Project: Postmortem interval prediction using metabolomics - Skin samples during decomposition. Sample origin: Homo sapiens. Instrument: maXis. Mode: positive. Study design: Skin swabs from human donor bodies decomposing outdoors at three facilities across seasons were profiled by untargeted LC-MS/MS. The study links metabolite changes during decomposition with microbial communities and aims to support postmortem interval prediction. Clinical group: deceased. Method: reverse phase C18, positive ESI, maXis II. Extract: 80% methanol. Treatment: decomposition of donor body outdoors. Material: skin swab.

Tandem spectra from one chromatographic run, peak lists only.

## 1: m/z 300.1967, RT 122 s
137.055: 25
178.105: 19
239.129: 14
257.246: 20
283.000: 21
283.147: 100
283.184: 76
284.080: 20
284.188: 12

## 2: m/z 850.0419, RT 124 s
153.036: 16
185.013: 18
228.902: 12
271.079: 8
291.042: 17
305.079: 19
319.913: 12
327.053: 15
337.086: 10
353.135: 12
408.970: 14
419.112: 12
456.929: 18
472.930: 11
501.008: 16
524.885: 10
540.105: 11
543.862: 14
543.970: 18
551.878: 17
563.959: 10
639.286: 11
641.130: 12
655.987: 8
675.886: 24
675.935: 10
675.983: 35
807.754: 13
807.866: 28
808.000: 100
808.970: 12
809.036: 17
809.985: 7
810.008: 7
822.162: 5
850.047: 21

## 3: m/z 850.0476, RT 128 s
152.992: 12
228.825: 8
228.928: 17
247.080: 10
248.885: 9
264.938: 10
266.909: 10
295.935: 10
309.157: 14
339.914: 14
341.098: 12
347.142: 10
409.002: 12
431.915: 19
452.933: 11
470.120: 10
481.947: 7
501.147: 16
503.882: 10
505.171: 11
531.129: 11
533.005: 14
535.190: 10
563.942: 7
564.936: 12
675.933: 21
681.167: 11
689.148: 11
789.980: 7
807.793: 11
807.868: 19
807.989: 100
808.912: 10
808.963: 26
848.199: 11
850.059: 42

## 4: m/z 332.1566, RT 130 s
149.027: 9
149.055: 100
150.063: 12
167.028: 16
294.947: 5
315.097: 11
315.125: 17
316.110: 20

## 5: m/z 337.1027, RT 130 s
274.063: 7
296.945: 14
304.153: 8
320.025: 12
335.150: 8
337.099: 100

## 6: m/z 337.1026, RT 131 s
224.095: 5
337.104: 100

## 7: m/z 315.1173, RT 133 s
96.878: 3
149.014: 7
149.061: 100
150.041: 6
150.061: 13
179.065: 3
194.058: 7
257.245: 3
273.094: 6
281.088: 10
295.301: 5

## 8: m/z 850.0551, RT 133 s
167.942: 23
173.996: 13
245.931: 17
299.932: 11
303.177: 14
317.154: 19
320.947: 8
328.916: 13
329.153: 11
331.995: 15
344.892: 11
359.939: 11
388.923: 15
401.045: 14
411.095: 13
411.962: 12
445.650: 13
522.911: 5
523.168: 11
563.989: 8
567.221: 15
599.139: 11
655.996: 11
675.873: 21
675.947: 15
675.974: 19
799.417: 18
807.819: 23
807.875: 19
808.001: 100
808.946: 13
809.013: 31
810.000: 10

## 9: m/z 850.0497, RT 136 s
239.076: 19
257.933: 8
267.937: 16
287.005: 12
299.008: 24
309.907: 18
319.933: 13
340.922: 4
347.134: 9
359.953: 23
371.150: 18
407.261: 16
415.909: 23
451.957: 20
501.162: 7
543.901: 14
563.958: 10
569.201: 12
635.162: 7
675.931: 28
675.981: 28
695.902: 9
807.877: 25
807.983: 100
808.826: 16
808.993: 38
809.049: 9
809.635: 9
809.985: 13

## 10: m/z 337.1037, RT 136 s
219.035: 41
303.129: 100

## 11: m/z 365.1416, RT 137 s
167.033: 18
168.068: 36
200.987: 19
261.098: 9
312.798: 13
333.105: 14
343.227: 16
363.085: 11
363.123: 24
363.159: 100

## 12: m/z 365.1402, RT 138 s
207.048: 7
258.131: 20
276.848: 8
288.114: 19
311.158: 17
316.111: 11
347.076: 16
363.161: 100
363.262: 23

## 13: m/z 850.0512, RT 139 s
173.017: 13
175.987: 18
181.051: 20
234.939: 23
236.092: 13
237.946: 15
245.943: 30
255.976: 12
276.811: 11
288.017: 9
291.085: 17
301.093: 15
328.967: 11
329.052: 12
349.138: 13
371.940: 10
410.990: 21
412.920: 12
420.161: 24
450.133: 19
452.923: 12
457.122: 16
471.939: 35
523.948: 18
581.978: 13
585.200: 11
604.142: 13
655.089: 13
655.989: 15
675.997: 41
693.993: 15
807.979: 100
808.920: 14
808.995: 50
813.040: 12
835.099: 12

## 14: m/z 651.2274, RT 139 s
226.100: 8
308.122: 9
315.118: 7
335.079: 6
336.769: 5
337.001: 5
337.104: 100
338.084: 12
338.115: 22
338.222: 3
339.101: 8
365.096: 5
367.145: 4
385.190: 4
406.010: 9
410.160: 10
455.129: 5
492.153: 5
577.238: 3

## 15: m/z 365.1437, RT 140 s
249.132: 11
305.158: 23
305.778: 8
321.089: 9
321.205: 11
363.154: 100

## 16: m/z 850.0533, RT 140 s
154.981: 12
173.994: 19
216.930: 12
247.944: 15
276.948: 10
287.051: 20
294.182: 17
294.975: 13
300.881: 10
319.918: 16
320.923: 19
339.926: 21
349.988: 10
358.121: 21
369.120: 10
381.051: 8
387.202: 10
389.156: 9
399.108: 13
440.958: 9
495.975: 9
499.151: 9
501.134: 13
544.942: 15
575.135: 10
583.959: 12
596.273: 12
634.050: 9
635.963: 13
648.140: 9
675.943: 24
675.981: 23
807.775: 14
808.005: 100
808.924: 11
808.982: 28

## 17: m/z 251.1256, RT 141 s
193.084: 2
209.075: 8
233.134: 4
249.107: 8
251.127: 100

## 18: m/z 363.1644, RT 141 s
162.055: 21
164.083: 36
280.902: 22
301.211: 14
301.850: 9
313.040: 24
354.242: 14
361.228: 33
363.160: 100

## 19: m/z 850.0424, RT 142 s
193.101: 13
228.892: 9
243.911: 8
291.090: 10
299.928: 13
315.987: 6
320.916: 9
339.026: 11
339.932: 7
351.067: 4
358.926: 10
408.190: 9
432.882: 6
441.122: 7
459.088: 4
523.862: 8
635.828: 7
635.894: 6
647.219: 4
655.961: 8
675.987: 16
677.957: 9
695.997: 3
713.056: 6
797.842: 2
807.739: 9
807.824: 5
808.009: 100
808.882: 6
809.043: 13
809.997: 6
815.875: 5
850.053: 34

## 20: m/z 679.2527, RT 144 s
136.129: 15
175.090: 15
229.059: 20
253.072: 12
303.074: 18
318.029: 14
329.031: 14
329.172: 8
332.073: 21
334.203: 9
337.102: 73
338.103: 9
351.123: 18
364.119: 4
365.073: 15
365.129: 100
366.097: 17
366.142: 39
367.126: 14
367.197: 13
374.162: 16
387.196: 9
395.209: 17
396.146: 12
398.161: 9
399.084: 11
446.140: 14
454.120: 3
636.062: 6

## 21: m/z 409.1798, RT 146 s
106.025: 16
210.043: 10
223.135: 11
268.069: 10
340.989: 14
351.188: 6
386.270: 25
405.890: 3
407.061: 14
407.094: 5
407.160: 39
407.195: 46
409.184: 100

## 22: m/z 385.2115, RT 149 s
103.040: 39
175.166: 5
177.109: 22
179.052: 8
191.084: 9
197.045: 9
207.067: 7
207.122: 7
219.119: 11
221.144: 20
236.128: 11
239.148: 10
245.155: 7
248.168: 11
283.148: 7
288.080: 5
315.118: 9
333.147: 14
371.231: 100

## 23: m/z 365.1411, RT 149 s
165.048: 9
165.079: 12
167.033: 15
193.043: 12
243.101: 10
283.147: 9
339.224: 9
365.139: 100

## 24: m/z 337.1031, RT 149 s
217.041: 4
337.108: 100

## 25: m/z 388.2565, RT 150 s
89.064: 15
168.069: 16
177.104: 21
251.807: 4
265.168: 10
266.148: 15
271.025: 20
297.129: 16
335.180: 11
351.138: 22
368.182: 19
371.226: 100
372.227: 19
388.261: 71

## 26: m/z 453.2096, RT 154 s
168.056: 40
172.047: 19
179.068: 23
194.153: 35
223.041: 20
227.091: 24
229.118: 25
279.115: 20
280.160: 30
312.199: 14
323.149: 25
347.111: 27
399.382: 10
409.168: 18
413.194: 20
413.270: 14
425.214: 11
435.109: 20
444.489: 28
450.812: 12
450.848: 13
451.031: 20
451.079: 6
451.199: 93
451.223: 100

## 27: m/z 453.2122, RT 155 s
108.046: 3
125.053: 8
183.074: 6
197.088: 4
206.162: 7
231.065: 7
233.059: 6
234.080: 4
245.052: 7
251.124: 7
255.109: 7
293.106: 4
323.111: 5
344.151: 8
346.138: 3
348.162: 4
359.117: 7
393.203: 9
394.210: 4
405.102: 4
421.174: 5
451.112: 9
451.142: 12
451.216: 100
453.211: 51

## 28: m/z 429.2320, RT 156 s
103.036: 8
104.098: 7
105.109: 5
131.042: 7
133.087: 21
151.099: 5
175.098: 5
177.083: 10
177.111: 32
183.090: 7
184.069: 12
191.094: 7
205.046: 6
212.082: 4
219.123: 6
221.134: 12
227.036: 5
236.085: 4
239.106: 5
239.134: 7
249.047: 5
260.086: 7
279.090: 5
283.127: 4
313.124: 7
318.985: 4
323.137: 5
327.200: 5
337.039: 5
367.202: 4
393.209: 4
400.053: 5
414.063: 6
415.153: 5
415.195: 18
415.248: 100

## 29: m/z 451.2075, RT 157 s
145.048: 7
181.080: 8
209.053: 11
229.067: 5
247.076: 6
251.127: 6
281.076: 2
281.134: 8
291.154: 10
297.040: 5
311.138: 7
348.031: 10
348.144: 4
349.159: 4
360.223: 5
375.162: 5
380.838: 4
393.140: 6
393.213: 9
394.202: 6
395.152: 7
421.195: 6
422.208: 6
435.384: 3
435.667: 3
436.165: 3
437.403: 3
451.214: 100

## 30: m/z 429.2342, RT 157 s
89.060: 17
103.039: 44
115.075: 18
118.092: 20
132.108: 16
133.094: 49
147.069: 18
175.102: 14
177.097: 21
177.119: 16
184.074: 14
191.031: 20
203.063: 10
204.920: 9
219.119: 21
239.141: 14
241.091: 15
243.086: 11
246.258: 4
263.104: 13
279.141: 16
284.212: 4
309.203: 13
333.700: 4
371.220: 15
372.108: 11
384.201: 11
411.243: 17
415.262: 100
427.196: 16
427.312: 10
429.234: 11

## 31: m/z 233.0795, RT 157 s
111.082: 100
161.060: 76
175.103: 41
207.097: 47
214.189: 95

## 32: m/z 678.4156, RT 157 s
177.096: 11
180.145: 10
209.112: 8
243.097: 11
246.156: 12
249.089: 9
290.210: 10
305.066: 11
337.105: 91
338.100: 25
339.102: 20
357.108: 9
363.171: 8
365.126: 100
366.095: 14
366.134: 23
367.085: 11
367.129: 13
384.987: 14
396.272: 9
411.036: 15
423.104: 9
424.071: 13
440.287: 13
453.145: 12
468.982: 12
484.306: 17
485.241: 10
485.339: 8
528.349: 8
529.355: 8
572.356: 12
586.335: 8
617.415: 8
623.152: 9
678.422: 93

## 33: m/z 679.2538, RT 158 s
167.070: 7
179.105: 11
205.120: 8
233.073: 8
233.739: 5
246.170: 7
267.146: 10
273.094: 7
288.028: 5
289.145: 4
291.178: 6
337.054: 9
337.103: 52
337.157: 5
338.016: 5
338.099: 9
346.201: 6
348.146: 5
353.119: 3
361.175: 8
365.068: 8
365.134: 100
366.138: 28
367.108: 6
367.138: 9
371.440: 4
396.236: 6
398.117: 7
406.112: 6
426.192: 7
440.216: 6
505.092: 5
528.347: 4
533.329: 4
619.234: 5
677.299: 3

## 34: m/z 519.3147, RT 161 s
87.045: 6
89.045: 2
133.058: 4
133.086: 12
167.072: 3
177.110: 7
179.109: 3
181.017: 3
181.046: 3
185.108: 3
195.062: 2
221.140: 4
227.091: 3
239.141: 8
273.117: 3
283.171: 6
301.100: 3
303.070: 3
303.137: 4
309.190: 3
310.185: 4
323.162: 3
389.172: 4
397.257: 2
415.255: 7
459.129: 4
459.182: 6
459.278: 100
460.182: 3
460.288: 18
461.101: 3
461.257: 5
461.293: 4
497.006: 5
497.234: 3
517.347: 4

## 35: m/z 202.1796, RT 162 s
143.107: 100
144.111: 31
183.142: 23

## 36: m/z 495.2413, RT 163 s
151.051: 40
152.040: 55
181.049: 44
181.083: 39
185.070: 36
189.074: 39
201.137: 35
225.081: 57
227.050: 44
235.097: 39
236.184: 45
251.044: 43
266.100: 39
266.137: 40
267.161: 63
271.091: 60
276.131: 50
279.017: 29
299.134: 32
303.128: 34
305.156: 34
313.131: 25
317.147: 43
318.160: 38
329.140: 34
337.074: 52
341.116: 70
342.142: 39
343.074: 33
393.211: 59
437.163: 54
437.231: 100
439.207: 32
475.281: 44
492.151: 29
492.297: 33

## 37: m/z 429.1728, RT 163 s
115.040: 8
127.114: 7
133.038: 6
133.092: 6
135.033: 4
145.034: 6
162.070: 7
167.071: 4
172.088: 5
172.989: 4
173.072: 6
174.086: 5
175.080: 5
179.039: 6
181.093: 6
192.076: 7
201.091: 9
205.092: 5
207.091: 5
213.091: 7
219.104: 16
221.061: 5
221.083: 5
221.113: 4
233.075: 9
233.116: 61
249.065: 4
249.114: 7
251.012: 5
251.130: 100
252.133: 15
267.161: 5
307.177: 9
383.141: 7
415.251: 12
426.105: 5

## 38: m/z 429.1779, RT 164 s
91.056: 25
133.044: 26
145.067: 13
161.102: 20
163.055: 15
169.018: 18
173.093: 27
179.055: 14
179.162: 4
189.082: 12
192.046: 19
201.093: 28
205.086: 21
221.098: 12
233.113: 63
234.113: 27
243.098: 16
249.054: 22
251.093: 49
251.129: 100
252.133: 18
254.137: 9
265.091: 5
269.117: 15
269.248: 5
280.119: 7
295.169: 16
326.131: 18
353.202: 5
395.207: 4
415.251: 26
427.192: 9
427.246: 16

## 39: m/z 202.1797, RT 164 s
96.088: 11
143.099: 18
165.088: 3
202.177: 100

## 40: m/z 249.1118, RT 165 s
93.066: 3
107.111: 3
109.056: 3
157.078: 1
159.075: 2
165.054: 5
170.062: 3
173.058: 3
181.061: 4
187.069: 5
188.089: 4
188.104: 4
189.059: 2
189.094: 5
190.035: 4
203.017: 2
204.081: 9
219.094: 4
221.128: 2
231.104: 7
231.152: 3
232.149: 3
233.072: 4
249.109: 100
